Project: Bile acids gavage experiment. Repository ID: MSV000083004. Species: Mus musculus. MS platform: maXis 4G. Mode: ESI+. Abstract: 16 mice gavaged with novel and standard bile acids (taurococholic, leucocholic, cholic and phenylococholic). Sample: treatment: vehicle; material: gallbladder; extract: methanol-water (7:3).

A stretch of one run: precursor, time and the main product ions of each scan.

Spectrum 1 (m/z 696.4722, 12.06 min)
mass: 560.6652; 561.6732; 562.6761; 109.1333; 95.0818; 561.6207; 319.2488; 108.0872; 123.1202; 335.3187; 157.0418; 519.2291; 351.2643; 439.4378; 159.1660; 215.2129; 245.0734
Rel. Int.: 100; 30; 17; 8; 7; 6; 6; 6; 6; 6; 6; 5; 5; 5; 5; 5; 5

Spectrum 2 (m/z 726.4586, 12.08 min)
mass: 685.6352; 686.6396; 687.6475
Rel. Int.: 100; 49; 11

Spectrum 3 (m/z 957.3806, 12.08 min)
mass: 227.0196; 295.2358; 295.0223; 293.2180; 293.2541; 296.2410; 685.6255; 237.1779; 686.6326; 159.0098; 291.2383; 238.1848; 295.2788; 297.2180; 216.9866; 219.1265; 228.0212; 199.1176; 226.9770; 687.6411; 686.6807; 181.1383; 294.2220; 303.1791; 297.2463; 299.0635; 401.9911; 408.3685
Rel. Int.: 100; 95; 25; 24; 23; 15; 13; 12; 10; 10; 9; 8; 7; 7; 6; 6; 6; 6; 6; 6; 5; 5; 5; 5; 5; 5; 5; 5

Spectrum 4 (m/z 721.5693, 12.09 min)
mass: 685.6342; 719.7701; 351.3099; 685.5605; 353.3279; 686.6439; 163.1233; 664.6687; 607.5660; 718.7457; 179.1222; 235.1938; 203.1597; 281.1754; 232.2857; 324.1662; 551.4993; 258.0947; 363.2821; 381.3194; 704.8820; 718.5794; 297.2458
Rel. Int.: 100; 19; 14; 12; 10; 10; 8; 7; 6; 5; 5; 5; 5; 5; 5; 4; 4; 4; 4; 4; 4; 4; 4

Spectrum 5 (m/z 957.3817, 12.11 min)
mass: 227.0141; 295.2364; 293.2167; 159.0114; 293.2521; 295.0225; 291.2122; 685.6249; 297.2225; 296.2328; 686.6301; 294.2492; 275.1374; 163.0471; 297.2534; 249.2231; 295.1648; 165.0868; 177.1381; 497.3739; 275.0667; 495.4696; 503.4603; 955.5803; 231.0611
Rel. Int.: 100; 53; 20; 18; 15; 13; 10; 10; 9; 8; 8; 8; 7; 7; 7; 6; 5; 5; 5; 5; 5; 5; 5; 5; 4

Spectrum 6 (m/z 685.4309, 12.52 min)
mass: 615.5930; 616.6120; 616.5905; 158.9898; 226.9945; 267.1582; 295.2030; 617.5941; 617.5453; 243.9693; 205.0710; 425.2540; 135.0244; 175.0672; 235.1645; 317.2177; 383.2637; 90.9942; 179.0857; 293.2155; 180.1406; 245.1187; 195.1324; 111.0953; 164.1049; 299.0611; 575.5840; 379.1925
Rel. Int.: 100; 46; 43; 24; 18; 18; 17; 16; 15; 13; 12; 12; 11; 11; 11; 11; 11; 11; 11; 11; 11; 11; 10; 10; 10; 10; 10; 10

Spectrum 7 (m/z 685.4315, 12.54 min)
mass: 615.5880; 209.1098; 181.1134; 153.0751; 251.1628; 123.0619; 249.1472; 616.5645; 616.5897; 231.1709; 379.2223; 179.1040; 465.3212; 184.0553; 259.1692; 103.0318; 226.9756; 341.2636; 484.3376; 517.5427; 317.2237; 370.4057; 311.3590; 149.0446; 616.6432; 396.2695
Rel. Int.: 100; 35; 33; 30; 26; 25; 24; 21; 21; 21; 19; 18; 17; 17; 16; 15; 15; 14; 14; 14; 13; 13; 13; 13; 13; 12

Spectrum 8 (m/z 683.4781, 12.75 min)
mass: 615.5542; 616.5578; 616.5114; 90.9871; 617.5512; 615.4832; 251.1496; 339.3320; 179.1120; 500.4924; 385.2275; 85.1109; 296.1412; 311.2054
Rel. Int.: 100; 38; 10; 10; 9; 6; 5; 5; 4; 4; 4; 4; 4; 4

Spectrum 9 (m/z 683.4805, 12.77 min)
mass: 615.5502; 616.5539; 617.5500; 221.1378; 311.2814; 261.1682; 295.2020; 552.3707; 291.1474; 183.0608; 312.0654; 313.3107; 616.6178; 617.5997; 176.0843; 236.1192; 319.2198; 335.2083; 310.1686
Rel. Int.: 100; 32; 8; 6; 6; 6; 5; 5; 5; 4; 4; 4; 4; 4; 4; 4; 4; 4; 4

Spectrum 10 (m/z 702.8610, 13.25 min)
mass: 226.9508; 362.9270; 158.9644; 430.9127; 184.0762
Rel. Int.: 100; 15; 15; 8; 5

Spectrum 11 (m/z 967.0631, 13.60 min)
mass: 922.0105; 923.0236; 288.9198; 924.0264; 827.6572; 81.0384; 218.0764; 831.3304; 572.2323; 805.2206; 921.9048; 830.3331; 764.8322
Rel. Int.: 100; 22; 11; 8; 7; 6; 6; 6; 5; 5; 5; 5; 5
